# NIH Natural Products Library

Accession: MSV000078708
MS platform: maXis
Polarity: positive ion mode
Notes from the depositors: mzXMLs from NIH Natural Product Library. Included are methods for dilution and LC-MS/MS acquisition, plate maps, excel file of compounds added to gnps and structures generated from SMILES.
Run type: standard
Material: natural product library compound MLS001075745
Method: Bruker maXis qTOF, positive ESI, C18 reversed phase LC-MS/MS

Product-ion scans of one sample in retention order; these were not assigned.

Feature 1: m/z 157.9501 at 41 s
strong (>30%): 134.9440 106.9934 106.9646
medium (5-30%): 116.0053 108.8667

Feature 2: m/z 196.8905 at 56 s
strong (>30%): 174.9691 166.9564 157.0027 156.9660 141.9454
medium (5-30%): 157.0501

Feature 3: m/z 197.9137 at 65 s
strong (>30%): 174.9689 168.9219 156.9636 153.9159 147.0580 116.9397 114.9338
medium (5-30%): 120.9552 112.0692

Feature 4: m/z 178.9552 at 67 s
strong (>30%): 161.0714 131.9757 120.9530 101.0061

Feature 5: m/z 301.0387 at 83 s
strong (>30%): 216.8802 194.9139 177.9138 162.9868 162.9690 134.9187 117.9622
medium (5-30%): 197.9666 152.9545 116.9699

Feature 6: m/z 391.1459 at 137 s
strong (>30%): 154.9743 149.0230
medium (5-30%): 200.1987 188.1116

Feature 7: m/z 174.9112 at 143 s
strong (>30%): 138.9593
medium (5-30%): 157.9523

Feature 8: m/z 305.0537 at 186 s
strong (>30%): 296.8871 283.9449 268.8088 240.9343 238.8658 198.9393 138.9524

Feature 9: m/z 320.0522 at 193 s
strong (>30%): 260.1887 260.1394 258.1445 235.1028 225.0684 219.0980 218.1004 217.0958 213.0742 191.1233 189.1009 188.8601 188.0732 174.0934 172.0895 171.0259 161.0735 160.9599 160.0776 151.8067 149.0823 148.0755 147.0577 146.0599 132.0463 117.0578 113.0297 105.0524 104.0471
medium (5-30%): 314.1499 217.1990 217.1726 159.0616 158.0590 142.0661 139.9226

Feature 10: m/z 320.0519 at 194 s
strong (>30%): 217.0963 189.0991 160.0731 159.0709 148.0724
medium (5-30%): 260.1760 260.1391 248.9262 237.9557 230.9316 218.0988 206.9168 201.0132 192.1208 191.1141 190.1095 175.0868 174.0916 172.0774 171.0937 161.0686 158.0517 150.9668 149.0800 147.0602 146.0650 145.0518 143.0333 134.0621 131.0716 130.9987 128.0428 122.0585 118.0699 111.0369 110.0638

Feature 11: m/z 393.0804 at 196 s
strong (>30%): 355.1906 340.7860 283.9949 275.8667 203.0162 198.0250 180.1771 149.0205 131.0056 127.1392
medium (5-30%): 365.1204 322.3270 297.8580 295.8520 283.1202 272.8865 201.9513 162.0933 101.9486
weak (<5%): 363.3617 343.0088

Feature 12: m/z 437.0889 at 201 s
strong (>30%): 401.0461 397.2963 386.8844 362.8686 361.2326 332.0359 322.8488 286.3441 285.7921 282.8723 272.0880 269.8864 265.9088 263.7421 228.0313 227.0676 201.9286 198.9839 187.0376 176.0441 167.0386 162.8721
medium (5-30%): 183.8961 181.8104 102.0913

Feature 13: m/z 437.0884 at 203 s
strong (>30%): 435.3451 434.2163 401.0218 354.8452 336.9423 319.0689 316.9784 284.8304 276.9882 172.9443 140.9557 130.9258
medium (5-30%): 353.9385 239.8845

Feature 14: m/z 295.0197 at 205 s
strong (>30%): 290.8994 260.8896 257.9628 234.9477 214.0286 197.9747 193.0632 178.0225 159.0293 149.0535 137.0748 133.0266 132.8276

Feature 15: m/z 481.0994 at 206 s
strong (>30%): 472.3759 465.1796 442.9874 404.4660 360.9195 359.9484 351.9467 340.8858 309.8585 239.0875 209.0903 198.9142 192.0882 147.1402 145.0138
medium (5-30%): 333.3617 254.0320 130.0622 129.9079

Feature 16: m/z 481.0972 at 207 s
strong (>30%): 479.2264 464.2527 430.2535 369.8979 359.2425 350.8050 333.9905 265.1343 248.9017 243.9341 199.0293

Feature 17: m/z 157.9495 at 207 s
strong (>30%): 115.9711 113.9651 97.9555
medium (5-30%): 148.9443

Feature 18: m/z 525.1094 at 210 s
strong (>30%): 523.2494 463.0190 454.7733 452.6579 433.3102 400.8639 393.2021 388.1981 383.1326 368.8922 361.8051 355.8070 351.0887 340.9669 335.1631 300.8788 233.1182 202.9231
medium (5-30%): 360.3339 360.0242

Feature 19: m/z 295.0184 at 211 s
strong (>30%): 291.7723 239.9604 239.0259 218.8895 209.9343 195.0565 194.0524 193.0476 180.0278 178.9399 178.0257 161.0260 151.9469 150.0345 137.0586 135.0366 134.0278 133.0281 103.0571
medium (5-30%): 195.1733 134.9349 105.0323

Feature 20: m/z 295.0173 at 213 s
strong (>30%): 194.0531 193.0495 178.0243 150.0263 133.0269
medium (5-30%): 264.9852 251.1550 204.9380 195.1205 194.9370 192.9690 190.9973 179.2036 177.9668 165.0565 159.0595 156.8882 149.8882 144.8221 137.0575 135.0389 134.0232 129.0405 122.0394

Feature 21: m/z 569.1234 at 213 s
strong (>30%): 567.4832 565.6687 514.0026 485.3060 468.3958 449.2340 407.2967 369.8826 354.8799 339.8649 320.9033 319.1053 266.9261 218.9160 179.0624 136.9188 133.0618
medium (5-30%): 521.2067 186.8066

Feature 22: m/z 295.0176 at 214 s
strong (>30%): 194.0538 193.0479 178.0275 137.0620 133.0299
medium (5-30%): 253.8971 252.9656 237.0484 233.0694 216.9387 204.0188 200.8867 195.0519 190.0386 179.1077 179.0189 170.9509 169.8675 166.0567 165.0551 161.9162 151.0797 151.0347 150.0293 149.0463 139.0486 131.0036 122.9355 122.0377 118.0291 117.0323 116.1104 114.0246 111.0749 108.1205 106.0506

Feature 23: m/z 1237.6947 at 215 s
strong (>30%): 317.0990 160.2012
medium (5-30%): 1016.1142 1014.8901 969.8326 945.0333 938.8394 904.3231 855.2064 822.0098 812.9505 794.8760 750.7557 731.6719 699.1638 660.6348 442.0746 318.1036 317.0431 177.7890 107.9674
weak (<5%): 1088.4586 572.4248 326.9175

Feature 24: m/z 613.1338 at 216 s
strong (>30%): 471.8574 452.8189 448.4756 437.8296 395.0276 381.3505 363.1958 351.8387 317.1959 308.7596 206.0595 143.1219 143.0886
medium (5-30%): 584.9501 459.4670 410.8557

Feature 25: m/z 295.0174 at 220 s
strong (>30%): 193.0507 178.0271 133.0279
medium (5-30%): 256.8933 233.9819 195.0506 194.0559 188.0355 186.9209 183.0285 180.0279 179.0438 168.0746 166.9644 165.0531 150.0316 149.0596 138.0542 137.1448 137.1075 137.0585 135.0320 134.0324 131.0514 128.9298 125.9483 122.0353 104.9936
weak (<5%): 238.0546 193.1765 179.0238 161.0967 147.0437 141.9503 128.8936 115.0449

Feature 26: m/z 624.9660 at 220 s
strong (>30%): 317.0639
medium (5-30%): 622.3930 563.9565 494.0705 405.0866 382.8636 374.8023 344.9436 339.9494 333.0601 320.1266 320.0803 318.8531 318.0654 317.1047 314.0698 302.0293 287.2818 286.0283 272.9626 263.7782 196.8927 183.1147 162.9690 158.9692 145.0521 137.8473 132.9838 127.0384 121.0472
weak (<5%): 472.0255 364.8815 322.9639 319.2797 317.7594 303.0436

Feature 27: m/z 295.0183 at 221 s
strong (>30%): 193.0496 178.0245 137.0587 133.0265
medium (5-30%): 248.9079 195.0926 195.0648 194.0530 193.2428 193.1017 184.0638 179.0217 171.2060 165.1613 165.0541 160.9830 159.1549 156.9007 151.0429 150.0293 134.0301 133.9633 132.9172 122.0327 107.0243 105.0303 100.0327
weak (<5%): 198.9253 195.1121 194.0210 165.1383 161.0184 151.9567 136.9491 133.9034 123.8641

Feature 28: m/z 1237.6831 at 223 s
strong (>30%): 317.0994
medium (5-30%): 1093.6521 1051.6688 1031.7811 1021.4822 907.7139 878.7406 868.1529 867.2090 864.4858 863.9299 863.6141 863.2047 862.1174 845.8787 821.3708 784.9304 755.1904 735.6558 704.6476 685.2613 658.0233 555.9736 513.8899 469.4044 361.1879 319.1073 318.0988 207.1092 162.8623 158.9667 148.9783
weak (<5%): 1015.8287 747.8138

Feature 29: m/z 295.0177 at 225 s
strong (>30%): 193.0491 178.0259 133.0284
medium (5-30%): 195.0527 194.0509 179.0270 165.0549 161.0235 151.0320 150.0312 149.0596 137.0590 134.0282 122.0358 117.0303 106.0400
weak (<5%): 293.1382 226.9094 198.9396 190.8985 190.1513 185.8044 173.1335 152.0330 149.9225 149.0295 122.0629 121.0271 120.0531 118.9392 115.9412 105.0294 104.9244

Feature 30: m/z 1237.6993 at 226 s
strong (>30%): 739.6459 318.0967 317.0979
medium (5-30%): 1211.6897 1187.7137 1126.6569 1092.6071 1052.1024 943.9927 910.9317 875.7587 858.2890 743.0328 742.2084 733.3642 732.4805 598.9102 584.7287 567.9818 566.8488 543.1947 512.8307 498.9627 401.9845 321.9814 319.1063 317.1675 305.8742 299.8234 252.9944 217.7781 123.9396 120.1076
weak (<5%): 906.2823 837.7317 717.9236
